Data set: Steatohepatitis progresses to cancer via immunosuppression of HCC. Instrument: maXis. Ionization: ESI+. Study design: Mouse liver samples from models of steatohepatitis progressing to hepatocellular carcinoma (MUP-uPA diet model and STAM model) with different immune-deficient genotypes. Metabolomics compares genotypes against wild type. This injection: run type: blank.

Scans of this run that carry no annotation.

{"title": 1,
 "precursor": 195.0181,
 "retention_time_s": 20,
 "msms": [[84.954,0.20],[98.971,0.17],[110.962,0.34],[116.986,0.49],[121.072,0.28],[131.945,0.24],[135.043,1.00],[136.044,0.23],[148.976,0.62],[153.943,0.21],[164.957,0.19],[165.983,0.20],[166.989,0.51],[171.994,0.47],[173.982,0.27],[177.005,0.53],[185.001,0.33],[185.964,0.19],[192.867,0.16],[195.017,0.23]]}

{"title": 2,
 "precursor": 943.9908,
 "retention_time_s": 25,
 "msms": [[125.031,0.05],[496.412,0.05],[527.798,0.06],[585.080,0.06],[610.277,0.06],[617.372,0.06],[625.810,0.07],[633.188,0.06],[654.089,0.07],[673.710,0.07],[686.272,0.13],[686.732,0.07],[731.759,0.08],[736.665,0.05],[741.241,0.10],[746.317,0.05],[772.221,0.07],[882.919,0.05],[914.272,0.06],[922.575,0.06],[924.037,0.06],[943.997,1.00]]}

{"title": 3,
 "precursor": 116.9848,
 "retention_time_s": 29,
 "msms": [[97.968,0.06],[98.973,0.29],[116.987,1.00]]}

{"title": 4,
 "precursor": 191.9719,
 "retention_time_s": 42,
 "msms": [[98.977,0.22],[116.960,0.17],[132.959,0.88],[136.950,0.24],[146.980,0.17],[150.968,0.65],[151.950,0.30],[153.008,0.25],[156.925,0.24],[156.957,0.22],[162.970,0.18],[163.013,0.18],[163.997,0.17],[164.958,0.33],[166.005,0.17],[167.027,0.16],[174.990,0.23],[180.999,0.32],[181.948,0.17],[182.986,0.18],[183.017,0.21],[191.973,1.00]]}

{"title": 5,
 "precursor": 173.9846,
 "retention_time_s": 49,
 "msms": [[84.958,0.09],[90.900,0.09],[90.949,0.08],[111.982,0.18],[112.987,0.08],[119.001,0.06],[127.968,0.09],[129.979,0.08],[131.950,0.09],[132.955,0.45],[133.961,0.12],[134.986,0.12],[142.981,0.13],[147.046,0.06],[150.966,0.35],[154.971,0.07],[155.975,0.68],[156.100,0.09],[163.961,0.12],[165.014,0.08],[168.980,0.06],[173.983,1.00]]}

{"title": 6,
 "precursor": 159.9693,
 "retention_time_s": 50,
 "msms": [[97.952,0.14],[97.966,0.21],[98.974,0.40],[99.970,0.13],[101.002,0.08],[102.090,0.09],[110.942,0.13],[113.963,0.35],[115.981,0.08],[116.986,0.20],[134.995,0.29],[141.953,0.19],[142.033,0.12],[142.954,0.09],[148.944,0.14],[152.970,0.10],[153.011,0.11],[154.962,0.16],[159.967,1.00]]}

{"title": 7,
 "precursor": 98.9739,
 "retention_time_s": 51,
 "msms": [[80.937,0.06],[98.974,1.00]]}

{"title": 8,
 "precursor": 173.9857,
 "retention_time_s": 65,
 "msms": [[80.947,0.12],[83.926,0.11],[84.950,0.11],[98.937,0.13],[111.985,0.10],[114.944,0.06],[115.033,0.09],[116.988,0.14],[126.967,0.11],[132.956,0.38],[142.131,0.07],[142.957,0.23],[146.997,0.11],[150.967,0.28],[154.908,0.09],[154.966,0.08],[155.974,0.73],[156.932,0.09],[158.002,0.07],[168.976,0.12],[170.976,0.10],[173.984,1.00]]}

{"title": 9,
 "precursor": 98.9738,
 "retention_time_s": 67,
 "msms": [[98.578,0.08],[98.973,1.00]]}

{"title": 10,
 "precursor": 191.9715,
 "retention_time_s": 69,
 "msms": [[98.974,0.28],[112.992,0.30],[116.982,0.21],[127.988,0.20],[130.965,0.24],[132.959,1.00],[133.964,0.21],[135.044,0.21],[142.951,0.21],[142.987,0.21],[149.010,0.31],[150.971,0.67],[151.950,0.20],[152.959,0.21],[162.992,0.90],[164.024,0.24],[164.949,0.22],[168.020,0.19],[172.972,0.42],[173.018,0.30],[174.971,0.36],[180.998,0.26]]}

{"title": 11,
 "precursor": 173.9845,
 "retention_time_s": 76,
 "msms": [[93.052,0.08],[108.958,0.11],[109.099,0.15],[111.114,0.09],[114.948,0.06],[124.966,0.10],[128.001,0.06],[132.958,0.31],[133.959,0.06],[139.111,0.08],[141.980,0.11],[142.954,0.06],[149.984,0.05],[150.968,0.28],[154.968,0.18],[155.107,0.14],[155.973,0.54],[157.118,0.07],[163.979,0.06],[167.967,0.06],[168.978,0.08],[173.985,1.00]]}

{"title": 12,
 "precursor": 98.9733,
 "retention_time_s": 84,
 "msms": [[87.003,0.07],[98.973,1.00]]}
